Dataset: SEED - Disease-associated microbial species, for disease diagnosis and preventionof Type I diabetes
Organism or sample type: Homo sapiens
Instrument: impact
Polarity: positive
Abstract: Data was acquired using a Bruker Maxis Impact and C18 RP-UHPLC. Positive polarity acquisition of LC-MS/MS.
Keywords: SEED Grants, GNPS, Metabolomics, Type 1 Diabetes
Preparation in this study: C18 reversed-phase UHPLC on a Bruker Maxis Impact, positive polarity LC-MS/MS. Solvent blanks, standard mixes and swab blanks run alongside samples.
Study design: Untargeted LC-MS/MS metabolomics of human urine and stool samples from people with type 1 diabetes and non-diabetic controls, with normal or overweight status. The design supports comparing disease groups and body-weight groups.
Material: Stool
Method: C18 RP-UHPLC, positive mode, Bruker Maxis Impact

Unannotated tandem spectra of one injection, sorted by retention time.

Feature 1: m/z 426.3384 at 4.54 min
# MZ	Relative intensity
145.1066	6.14
147.1225	5.66
159.1235	6.73
207.1464	5.56
213.1719	9.34
241.2047	4.99
337.2668	11.66
355.2781	100.00
356.2815	24.99
373.2894	8.23

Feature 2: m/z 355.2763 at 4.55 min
# MZ	Relative intensity
105.0734	24.77
107.0889	21.44
119.0907	22.29
133.1063	43.04
145.1072	30.40
147.1225	28.52
159.1232	30.37
213.1729	32.10
353.2437	24.68
355.2763	100.00

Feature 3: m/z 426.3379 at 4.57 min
# MZ	Relative intensity
114.0702	22.79
119.0902	15.22
145.1064	15.80
147.1230	15.28
151.1161	14.64
153.0960	13.60
209.1269	23.84
355.2771	100.00
356.2811	30.40
371.2725	14.72

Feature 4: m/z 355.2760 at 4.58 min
# MZ	Relative intensity
81.0729	61.77
93.0745	26.73
95.0891	97.90
133.1074	25.22
137.1373	100.00
155.1486	41.50
209.1255	26.59
335.2804	53.32
353.2426	46.48
355.2763	33.94

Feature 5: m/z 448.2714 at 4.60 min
# MZ	Relative intensity
123.0850	34.81
125.1008	29.44
189.1191	21.50
227.1365	100.00
228.1398	14.53
237.1578	28.83
243.1314	15.77
245.1471	27.73
335.1954	15.52
413.2343	30.13

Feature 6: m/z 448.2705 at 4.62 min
# MZ	Relative intensity
123.0847	39.97
125.1000	32.28
171.1080	13.12
189.1188	24.13
227.1363	100.00
228.1388	14.58
243.1312	13.53
245.1478	30.98
309.1787	12.66
413.2321	29.57

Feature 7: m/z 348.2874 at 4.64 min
# MZ	Relative intensity
81.0728	42.68
93.0732	36.01
107.0890	41.53
109.1049	62.65
125.1004	38.33
149.1379	100.00
155.1125	51.51
173.1241	38.45
195.1451	73.88
277.2269	48.39

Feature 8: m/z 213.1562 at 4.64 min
# MZ	Relative intensity
79.0559	13.29
81.0727	16.46
91.0584	16.67
93.0724	12.56
95.0520	15.39
95.0890	18.01
105.0371	100.00
105.0712	8.96
107.0890	11.53
149.0644	46.41

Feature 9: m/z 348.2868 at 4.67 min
# MZ	Relative intensity
81.0726	51.81
93.0727	44.80
107.0889	46.12
109.1046	81.25
125.0999	44.82
149.1374	100.00
155.1122	65.97
173.1232	55.08
195.1446	82.28
277.2267	55.81

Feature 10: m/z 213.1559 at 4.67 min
# MZ	Relative intensity
79.0563	12.99
81.0719	20.21
91.0582	15.82
93.0732	12.46
95.0518	22.50
95.0888	22.78
105.0372	100.00
105.0721	8.35
107.0886	13.66
149.0645	42.68

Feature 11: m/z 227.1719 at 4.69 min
# MZ	Relative intensity
93.0735	21.24
95.0889	17.16
99.0473	18.23
105.0371	100.00
105.0719	15.27
107.0896	23.69
109.1035	17.16
123.0846	28.59
133.1056	23.63
149.0647	96.29

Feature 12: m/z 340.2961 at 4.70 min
# MZ	Relative intensity
105.0377	17.13
128.1467	77.20
133.1051	15.05
142.1635	40.21
154.1278	44.46
163.0809	18.13
172.1385	47.49
198.1554	29.66
209.1237	18.68
340.2965	100.00

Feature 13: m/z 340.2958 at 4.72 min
# MZ	Relative intensity
109.1042	9.25
128.1470	29.52
142.1630	27.73
154.1268	67.87
155.1308	8.61
163.0811	8.03
172.1382	62.06
180.1443	8.22
198.1548	42.85
340.2961	100.00

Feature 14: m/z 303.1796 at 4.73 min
# MZ	Relative intensity
148.0800	9.70
166.0914	10.65
215.1243	17.68
228.1332	7.79
229.1399	7.18
230.1486	12.20
243.1575	100.00
244.1609	13.16
301.3011	7.23
303.1804	29.61

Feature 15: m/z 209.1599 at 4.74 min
# MZ	Relative intensity
95.0523	20.06
105.0368	100.00
119.0885	6.52
135.0466	8.33
149.0647	62.94
149.1000	7.45
151.1173	8.76
169.0820	20.84
174.9897	7.11
193.0847	14.79

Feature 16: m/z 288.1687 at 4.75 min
# MZ	Relative intensity
115.0575	12.45
137.0636	44.09
143.0535	14.14
160.0569	12.05
171.0494	16.37
175.0814	9.77
188.0524	10.65
203.0767	100.00
204.0798	10.11
288.1693	11.88

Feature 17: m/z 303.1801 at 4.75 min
# MZ	Relative intensity
124.0787	7.51
148.0805	8.03
166.0917	11.06
215.1244	19.59
228.1315	9.18
229.1405	9.30
230.1483	15.30
243.1570	100.00
244.1606	12.83
303.1805	27.59

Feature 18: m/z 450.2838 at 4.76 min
# MZ	Relative intensity
97.1040	16.77
125.0997	44.95
171.1067	29.86
189.1182	48.71
227.1350	81.88
228.1388	12.74
245.1463	100.00
246.1493	13.64
397.2349	16.41
415.2466	17.94

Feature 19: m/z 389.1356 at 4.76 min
# MZ	Relative intensity
313.0806	4.69
316.0665	2.46
341.0757	5.63
344.0652	4.84
359.0877	100.00
360.0915	20.85
361.0932	2.43
374.1114	13.88
375.1137	3.21
389.1355	28.03

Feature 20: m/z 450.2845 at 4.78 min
# MZ	Relative intensity
97.1039	22.41
125.0998	55.32
171.1067	33.52
189.1180	53.22
227.1351	87.01
228.1383	12.82
245.1461	100.00
246.1493	15.01
397.2352	15.76
415.2461	19.90

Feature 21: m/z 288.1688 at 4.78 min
# MZ	Relative intensity
115.0575	10.21
137.0638	36.28
143.0533	13.64
160.0571	9.25
171.0489	12.87
175.0806	11.16
188.0532	8.33
203.0765	100.00
204.0803	9.56
288.1687	12.26

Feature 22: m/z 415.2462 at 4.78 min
# MZ	Relative intensity
97.1039	54.54
107.0882	30.13
125.0999	100.00
153.0958	29.08
167.1109	29.25
171.1083	40.82
189.1182	45.29
227.1358	38.57
341.2578	36.11
415.2464	34.55

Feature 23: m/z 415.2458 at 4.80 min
# MZ	Relative intensity
97.1034	65.19
107.0881	40.50
125.0992	100.00
127.1157	43.14
153.0950	50.10
167.1117	35.82
189.1184	38.84
227.1344	45.68
341.2574	66.85
342.2612	37.55

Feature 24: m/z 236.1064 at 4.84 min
# MZ	Relative intensity
97.1055	12.03
105.0360	34.42
153.0275	19.62
171.0380	56.10
183.0385	16.66
189.0488	78.42
201.0500	22.58
207.0590	25.61
209.0563	43.48
227.0661	100.00

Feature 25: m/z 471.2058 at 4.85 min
# MZ	Relative intensity
125.0999	11.58
227.0652	25.32
245.0772	69.43
263.0877	92.92
264.0919	10.49
283.0938	11.42
301.1049	73.88
302.1081	12.13
319.1163	30.42
471.2050	100.00

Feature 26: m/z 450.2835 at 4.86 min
# MZ	Relative intensity
97.1038	17.49
125.0995	45.34
171.1065	25.56
189.1178	39.18
227.1345	100.00
228.1378	14.39
245.1458	55.81
246.1490	8.13
397.2341	17.38
415.2455	29.00

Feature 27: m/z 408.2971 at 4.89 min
# MZ	Relative intensity
114.0693	100.00
125.0994	9.35
151.1164	11.67
277.2233	20.07
295.2354	70.02
296.2387	10.80
353.2551	10.85
406.2404	9.72
406.2823	15.48
408.3019	10.97

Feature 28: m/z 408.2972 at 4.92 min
# MZ	Relative intensity
107.0885	7.85
114.0692	100.00
224.1815	15.05
277.2254	14.84
295.2357	46.41
392.3024	12.13
405.2378	8.00
406.2412	10.78
406.2773	8.53
408.2920	9.08

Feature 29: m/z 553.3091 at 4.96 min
# MZ	Relative intensity
85.0307	13.28
125.0990	18.01
245.1454	12.73
290.2201	34.46
308.2319	12.73
331.1983	13.06
335.1922	18.23
550.3890	37.52
551.3350	100.00
553.3124	82.90

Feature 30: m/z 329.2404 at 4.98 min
# MZ	Relative intensity
81.0725	4.83
95.0872	4.28
105.0356	27.51
107.0886	4.44
109.1049	4.36
121.1036	4.81
147.1201	5.46
149.0632	100.00
239.0667	5.79
257.0765	19.08

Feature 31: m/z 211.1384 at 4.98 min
# MZ	Relative intensity
77.0405	7.50
79.0560	3.80
81.0720	3.99
93.0708	5.23
95.0523	10.69
105.0362	100.00
106.0420	3.95
107.0885	6.17
109.0678	4.90
149.0638	64.06

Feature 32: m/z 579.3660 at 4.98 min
# MZ	Relative intensity
267.1639	3.34
363.2256	6.11
437.2647	4.86
463.2796	8.32
519.3065	4.71
521.3232	5.83
563.3693	4.02
576.3398	9.84
577.3501	76.22
579.3653	100.00

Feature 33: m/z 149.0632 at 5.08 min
# MZ	Relative intensity
77.0406	23.12
91.0581	4.21
95.0512	31.59
105.0375	100.00
106.0379	10.36
149.0638	14.56

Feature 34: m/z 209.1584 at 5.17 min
# MZ	Relative intensity
77.0435	4.68
81.0718	4.46
95.0517	13.10
95.0879	7.29
105.0364	100.00
105.0720	7.51
109.0671	4.18
149.0621	41.99
155.0363	4.00
203.0641	5.13

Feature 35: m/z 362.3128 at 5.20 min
# MZ	Relative intensity
91.0558	49.51
92.0590	3.59
93.0716	3.51
105.0354	34.79
163.0784	47.02
164.0823	4.41
209.0636	7.41
270.2486	83.50
271.2511	13.22
362.3134	100.00

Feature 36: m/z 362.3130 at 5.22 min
# MZ	Relative intensity
91.0557	54.25
92.0598	4.34
105.0352	44.14
155.1090	4.36
163.0786	57.32
164.0813	5.97
209.0643	8.60
270.2486	90.43
271.2529	16.02
362.3123	100.00

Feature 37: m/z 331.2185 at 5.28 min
# MZ	Relative intensity
95.0877	4.42
105.0356	24.44
121.1038	3.47
123.0828	3.45
125.0987	3.30
135.1191	4.10
149.0624	100.00
149.1356	2.95
150.0667	10.47
277.2219	2.89

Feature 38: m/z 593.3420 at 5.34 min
# MZ	Relative intensity
180.1050	100.00
181.1082	10.35
227.1320	16.02
245.1429	11.35
303.1760	56.74
304.1789	11.10
343.1721	9.23
468.2590	9.80
591.3358	14.50
593.3422	18.27

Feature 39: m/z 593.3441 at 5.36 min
# MZ	Relative intensity
125.0978	9.23
180.1047	100.00
181.1075	12.62
227.1316	21.77
245.1420	13.68
303.1756	58.30
304.1783	10.81
591.3262	14.61
591.3542	13.10
593.3398	17.90

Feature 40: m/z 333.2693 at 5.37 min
# MZ	Relative intensity
79.0552	2.46
95.0875	5.08
105.0349	26.22
107.0874	3.34
135.1190	2.78
149.0621	100.00
150.0656	12.60
237.0696	2.75
279.2380	2.85
331.2408	2.55

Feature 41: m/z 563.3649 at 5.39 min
# MZ	Relative intensity
123.0820	2.78
125.0974	3.61
155.1093	2.68
447.2777	6.93
471.3539	2.93
503.3069	2.77
505.3238	3.45
560.3383	6.49
561.3492	53.32
563.3654	100.00

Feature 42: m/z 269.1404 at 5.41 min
# MZ	Relative intensity
95.0874	3.33
133.1034	3.60
135.0459	8.69
139.0406	14.07
151.1142	4.91
153.0571	24.77
209.1202	100.00
210.1236	11.65
249.1509	5.05
267.1614	18.59

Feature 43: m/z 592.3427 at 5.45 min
# MZ	Relative intensity
125.0974	22.84
171.1040	14.92
189.1154	28.71
227.1317	100.00
228.1345	15.48
245.1418	33.74
387.2093	17.81
399.2439	20.68
415.2387	13.94
439.2774	15.70

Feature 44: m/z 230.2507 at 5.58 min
# MZ	Relative intensity
91.0575	5.44
105.0357	46.90
149.0608	58.74
150.0625	7.51
199.0627	5.57
212.2395	48.46
213.2411	6.57
230.2518	100.00

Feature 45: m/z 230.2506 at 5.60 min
# MZ	Relative intensity
105.0349	47.58
109.1042	3.27
124.0865	3.20
149.0607	27.22
150.0637	4.00
212.2403	28.91
230.2509	100.00

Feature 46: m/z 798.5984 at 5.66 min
# MZ	Relative intensity
355.2679	34.99
371.2622	92.09
372.2656	31.27
373.2779	82.47
389.2734	71.09
390.2762	26.34
391.2891	93.26
392.2918	22.81
411.2558	100.00
413.2709	61.28

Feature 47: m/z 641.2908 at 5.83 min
# MZ	Relative intensity
125.0961	31.91
227.1296	86.23
453.1839	60.99
471.1958	45.12
638.3317	57.96
638.3834	43.65
638.4417	36.87
639.3542	68.65
639.4150	38.09
641.2913	100.00

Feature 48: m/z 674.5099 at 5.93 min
# MZ	Relative intensity
117.0914	36.06
133.0874	24.51
149.0601	29.69
163.0762	38.67
175.1341	31.47
227.1304	28.49
337.1072	100.00
357.2817	86.57
365.1376	84.77
365.2334	31.69

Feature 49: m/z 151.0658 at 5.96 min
# MZ	Relative intensity
77.0392	25.95
78.0428	2.33
95.0496	32.81
96.0530	2.87
105.0355	100.00
106.0386	13.83
149.0606	16.02

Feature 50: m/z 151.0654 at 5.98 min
# MZ	Relative intensity
77.0392	27.66
78.0425	2.35
95.0494	34.50
96.0525	3.13
105.0356	100.00
106.0385	12.73
149.0605	16.00

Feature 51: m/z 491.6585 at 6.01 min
# MZ	Relative intensity
105.0338	40.55
149.0603	62.94
215.0235	10.99
285.0659	9.11
334.0985	100.00
335.1011	12.90
371.0829	13.87
389.0930	9.01
475.1096	31.03
476.1123	9.14

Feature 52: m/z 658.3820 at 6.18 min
# MZ	Relative intensity
125.0961	10.59
163.1121	10.52
189.1122	13.05
227.1278	59.62
339.2513	100.00
340.2538	22.63
397.2226	21.25
415.2343	16.48
453.2513	22.46
623.3437	9.72

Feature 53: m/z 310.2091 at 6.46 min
# MZ	Relative intensity
79.0545	3.26
93.0696	3.83
95.0858	3.59
151.1104	3.66
165.0904	100.00
165.1276	3.79
166.0942	11.91
179.1072	14.81
193.1218	6.98
291.1963	4.20

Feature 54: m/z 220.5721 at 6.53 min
# MZ	Relative intensity
81.0718	6.68
91.0533	5.52
95.0474	11.77
105.0335	82.08
160.9905	13.79
179.0012	29.37
197.0116	68.65
215.0217	100.00
216.0273	8.22
217.0746	7.35

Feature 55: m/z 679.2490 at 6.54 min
# MZ	Relative intensity
335.1891	2.87
335.2158	2.00
337.1037	100.00
338.1069	20.91
339.1112	2.44
353.2006	2.99
365.1348	61.82
366.1383	14.90
367.1423	1.95
677.4193	3.97

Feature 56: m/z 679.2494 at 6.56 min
# MZ	Relative intensity
335.1941	2.33
335.2112	2.57
337.1034	100.00
338.1073	21.86
339.1117	2.30
353.1975	2.25
365.1345	63.96
366.1387	16.35
677.3383	2.41
677.4249	3.90

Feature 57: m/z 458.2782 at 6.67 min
# MZ	Relative intensity
93.0694	10.72
105.0327	12.34
121.0987	7.01
135.1153	5.93
151.1110	7.62
163.0733	8.52
313.1584	7.88
439.3187	6.59
455.1926	7.65
458.2776	100.00

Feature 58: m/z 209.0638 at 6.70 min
# MZ	Relative intensity
77.0383	7.85
95.0484	16.28
105.0329	100.00
117.0001	10.46
133.0993	8.09
149.0570	11.35
160.9905	13.98
171.0324	7.97
179.0013	33.11
197.0102	49.63

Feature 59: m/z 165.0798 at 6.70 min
# MZ	Relative intensity
77.0380	21.63
78.0413	1.21
95.0484	29.83
96.0522	2.21
105.0339	100.00
106.0367	10.11
163.0731	1.30

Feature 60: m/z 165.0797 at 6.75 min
# MZ	Relative intensity
77.0381	22.89
78.0414	1.79
95.0482	32.20
96.0515	2.57
105.0342	100.00
106.0372	8.78
163.0743	1.38

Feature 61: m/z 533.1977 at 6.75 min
# MZ	Relative intensity
105.0326	84.03
163.0740	100.00
215.0214	12.88
301.1072	29.22
362.1264	73.14
381.0997	15.00
399.1097	52.34
503.1354	78.81
504.1388	25.90
521.1454	28.91

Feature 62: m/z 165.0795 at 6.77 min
# MZ	Relative intensity
77.0383	23.71
78.0406	1.25
95.0483	31.93
96.0513	2.26
105.0340	100.00
106.0369	9.52
163.0748	2.07

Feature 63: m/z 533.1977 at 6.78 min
# MZ	Relative intensity
105.0325	80.13
149.0582	19.10
163.0741	100.00
301.1073	24.24
362.1266	72.36
399.1096	47.02
503.1353	78.08
504.1378	24.60
521.1442	22.94
531.3607	41.53

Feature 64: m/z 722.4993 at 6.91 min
# MZ	Relative intensity
89.0617	45.73
121.0677	19.87
133.0891	100.00
147.0837	12.95
165.0949	16.25
177.1164	54.59
221.1442	18.12
247.2119	59.91
291.2396	54.79
292.2435	13.09

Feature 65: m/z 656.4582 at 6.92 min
# MZ	Relative intensity
89.0617	48.80
121.0674	28.32
133.0889	100.00
147.0838	15.70
155.1033	13.42
165.0944	19.92
177.1163	51.76
221.1441	15.97
247.2119	64.60
291.2393	53.86

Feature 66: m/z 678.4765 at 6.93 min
# MZ	Relative intensity
89.0625	48.56
121.0684	25.37
133.0900	100.00
144.0815	12.43
147.0853	14.38
165.0961	18.16
177.1180	52.34
221.1461	17.65
247.2138	65.04
291.2413	52.29

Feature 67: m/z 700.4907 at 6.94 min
# MZ	Relative intensity
89.0625	49.95
121.0686	23.32
133.0898	100.00
144.0815	12.41
147.0853	14.78
165.0962	18.95
177.1179	53.96
221.1455	18.19
247.2136	63.38
291.2415	53.12

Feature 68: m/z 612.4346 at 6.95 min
# MZ	Relative intensity
89.0625	55.42
121.0683	32.10
133.0898	100.00
147.0850	16.35
165.0961	18.60
177.1177	51.07
221.1455	16.67
247.2137	65.67
248.2168	12.94
291.2414	49.07

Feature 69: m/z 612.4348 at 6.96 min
# MZ	Relative intensity
89.0624	50.63
121.0681	31.74
133.0899	100.00
147.0845	17.86
165.0958	20.40
177.1177	54.39
221.1467	15.64
247.2137	65.04
248.2168	11.25
291.2410	47.78

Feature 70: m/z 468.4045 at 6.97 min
# MZ	Relative intensity
71.0880	8.65
85.1037	20.91
89.0624	59.42
111.1198	8.26
133.0901	100.00
149.0644	31.86
177.1180	41.77
239.1566	8.75
283.1840	40.50
451.3783	21.96

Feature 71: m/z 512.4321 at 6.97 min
# MZ	Relative intensity
71.0881	7.57
85.1040	15.56
89.0621	58.74
133.0899	100.00
177.1180	41.26
221.1455	9.53
283.1848	8.22
327.2122	27.03
495.4068	24.98
496.4095	8.01

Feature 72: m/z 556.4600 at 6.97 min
# MZ	Relative intensity
85.1040	11.94
89.0624	44.31
125.0994	15.87
133.0899	100.00
177.1177	45.51
189.1181	16.26
227.1352	29.15
371.2470	27.78
539.4328	23.85
553.3530	19.74

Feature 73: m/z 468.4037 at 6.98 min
# MZ	Relative intensity
85.1038	24.39
89.0618	66.75
105.0363	9.04
133.0897	100.00
149.0643	38.92
177.1173	46.88
239.1549	9.95
283.1842	37.40
451.3772	23.11
452.3809	8.86

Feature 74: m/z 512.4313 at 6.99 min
# MZ	Relative intensity
85.1034	13.44
89.0622	59.52
133.0892	100.00
177.1169	45.63
221.1443	7.52
327.2110	25.46
495.4034	22.86
496.4073	8.08
509.3608	13.94
510.3623	9.02

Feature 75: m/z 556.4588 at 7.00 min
# MZ	Relative intensity
85.1041	13.65
89.0621	56.79
125.0991	12.82
133.0896	100.00
177.1171	44.73
189.1177	15.47
227.1336	26.44
371.2475	30.27
539.4315	26.59
553.3522	11.90

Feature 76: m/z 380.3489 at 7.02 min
# MZ	Relative intensity
71.0879	22.79
85.1037	46.48
89.0618	100.00
133.0894	66.36
151.1009	22.74
195.1280	88.67
353.2095	24.27
357.2416	11.19
363.3223	20.17
371.2256	21.58

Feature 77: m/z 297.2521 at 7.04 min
# MZ	Relative intensity
81.0727	33.94
93.0729	29.57
95.0884	64.40
109.1046	36.94
121.1048	21.70
135.1210	19.40
153.1328	39.11
169.1278	49.76
169.1644	30.42
183.1439	100.00

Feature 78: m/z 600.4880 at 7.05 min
# MZ	Relative intensity
85.1034	14.09
89.0624	59.91
133.0900	100.00
169.2013	11.55
177.1181	58.45
221.1453	15.25
381.1072	13.32
415.2687	14.87
583.4612	23.32
600.4884	14.64

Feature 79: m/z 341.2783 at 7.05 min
# MZ	Relative intensity
93.0719	1.44
105.0369	12.95
109.1034	1.50
133.1035	1.04
163.0799	12.52
264.2753	1.07
296.2721	0.96
322.2870	1.66
339.2274	2.79
341.2782	100.00

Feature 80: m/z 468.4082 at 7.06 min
# MZ	Relative intensity
71.0888	10.97
85.1043	19.91
89.0628	77.25
133.0908	100.00
177.1189	42.24
239.1574	8.78
283.1872	31.01
413.1978	9.38
451.3819	12.55
465.3319	8.58

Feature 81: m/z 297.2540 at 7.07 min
# MZ	Relative intensity
81.0728	16.46
95.0889	29.27
107.0895	13.71
109.1052	11.63
121.1062	11.14
135.1224	16.65
153.1336	21.03
169.1647	31.35
183.1448	100.00
251.2451	17.50

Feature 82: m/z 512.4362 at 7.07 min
# MZ	Relative intensity
85.1045	12.67
89.0626	60.50
133.0905	100.00
134.0943	7.36
169.2003	8.68
177.1187	49.46
221.1477	9.07
327.2144	15.44
495.4088	12.84
509.3609	8.00

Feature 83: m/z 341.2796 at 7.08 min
# MZ	Relative intensity
95.0544	1.48
95.0868	1.23
105.0371	17.38
109.1080	1.36
121.1085	1.63
163.0814	15.84
251.0894	1.09
296.2691	1.68
339.2314	4.87
341.2802	100.00

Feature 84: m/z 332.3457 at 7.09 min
# MZ	Relative intensity
91.0578	78.12
92.0613	5.90
105.0377	9.65
106.0414	1.25
149.0658	35.60
150.0688	3.77
240.2794	100.00
241.2822	13.53
242.2845	1.53
332.3459	94.24

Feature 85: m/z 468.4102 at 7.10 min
# MZ	Relative intensity
71.0894	8.30
85.1043	16.82
89.0634	70.31
133.0915	100.00
134.0951	7.71
169.2027	7.80
177.1195	44.82
283.1873	26.07
451.3868	9.51
465.3298	10.46

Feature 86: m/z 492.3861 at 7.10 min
# MZ	Relative intensity
85.1042	8.85
87.0480	8.42
89.0630	67.04
124.0851	12.32
133.0912	100.00
144.0834	9.44
177.1197	48.88
221.1477	9.50
241.2264	48.07
489.3454	8.76

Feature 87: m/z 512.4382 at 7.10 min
# MZ	Relative intensity
71.0891	7.67
85.1042	12.08
89.0632	65.43
133.0914	100.00
134.0949	8.56
177.1196	51.12
221.1469	9.28
327.2165	13.05
495.4116	8.77
509.3552	9.59

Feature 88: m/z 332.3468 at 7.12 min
# MZ	Relative intensity
91.0581	80.03
92.0618	5.69
105.0381	6.32
149.0663	27.17
150.0691	2.00
240.2795	100.00
241.2831	14.20
242.2879	1.76
332.3464	98.14

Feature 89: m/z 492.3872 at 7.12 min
# MZ	Relative intensity
71.0896	10.83
85.1052	16.83
89.0636	67.38
102.0717	12.04
133.0919	100.00
144.0838	11.39
177.1202	56.10
221.1486	11.16
241.2274	47.51
489.3882	11.55

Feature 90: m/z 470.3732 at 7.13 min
# MZ	Relative intensity
71.0894	8.25
85.1054	11.57
87.0481	7.02
89.0638	71.63
133.0920	100.00
134.0948	7.83
177.1207	51.81
221.1485	9.91
283.1890	14.14
467.3370	7.35

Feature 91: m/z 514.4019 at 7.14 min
# MZ	Relative intensity
85.1051	9.97
87.0479	6.46
89.0634	60.01
124.0859	7.65
133.0918	100.00
134.0949	7.85
144.0830	6.46
177.1200	45.90
221.1482	12.52
327.2167	6.19

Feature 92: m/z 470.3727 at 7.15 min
# MZ	Relative intensity
71.0894	8.73
85.1048	16.59
87.0479	6.86
89.0635	78.08
102.0718	8.18
133.0916	100.00
134.0946	6.68
177.1199	47.68
221.1474	8.59
283.1885	11.46

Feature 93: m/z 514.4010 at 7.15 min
# MZ	Relative intensity
85.1052	13.05
89.0634	59.96
102.0715	7.92
124.0857	10.83
133.0915	100.00
134.0957	7.42
144.0837	8.09
155.1059	7.71
177.1194	47.58
221.1483	10.87

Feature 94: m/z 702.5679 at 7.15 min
# MZ	Relative intensity
85.1048	9.53
89.0633	45.12
133.0914	100.00
177.1197	51.12
221.1479	12.60
315.3035	8.14
503.3286	9.45
685.5420	28.52
686.5435	11.71
702.5684	45.29

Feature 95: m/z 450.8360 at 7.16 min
# MZ	Relative intensity
71.0890	16.16
85.1047	18.81
89.0634	100.00
133.0915	98.24
177.1199	57.67
221.1466	13.68
241.2269	89.89
242.2305	15.53
333.2009	14.31
449.3075	15.31

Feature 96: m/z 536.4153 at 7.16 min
# MZ	Relative intensity
85.1045	13.88
89.0637	63.77
124.0870	10.19
133.0914	100.00
144.0829	10.11
177.1197	52.29
221.1485	14.10
241.2269	16.00
533.3669	11.96
533.4166	39.14

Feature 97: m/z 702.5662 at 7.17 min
# MZ	Relative intensity
85.1044	11.99
89.0632	45.95
113.1369	7.92
133.0911	100.00
177.1192	51.22
221.1471	13.39
503.3275	8.94
685.5386	27.44
686.5433	12.15
702.5663	42.58

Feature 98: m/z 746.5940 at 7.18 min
# MZ	Relative intensity
85.1046	9.49
89.0631	42.97
117.0957	7.96
133.0910	100.00
177.1193	54.00
221.1475	14.78
315.3025	8.76
729.5670	26.10
730.5707	12.30
746.5948	57.67

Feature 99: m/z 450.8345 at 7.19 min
# MZ	Relative intensity
85.1046	16.60
89.0630	75.88
102.0711	17.20
124.0853	13.92
133.0910	100.00
144.0827	13.70
177.1193	50.24
221.1468	10.86
241.2261	32.25
333.2022	11.11

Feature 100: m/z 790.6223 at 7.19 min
# MZ	Relative intensity
85.1046	9.19
89.0631	41.65
117.0954	8.70
133.0911	100.00
177.1191	54.74
221.1479	15.91
315.3024	9.92
773.5947	26.05
774.5986	13.31
790.6222	74.61
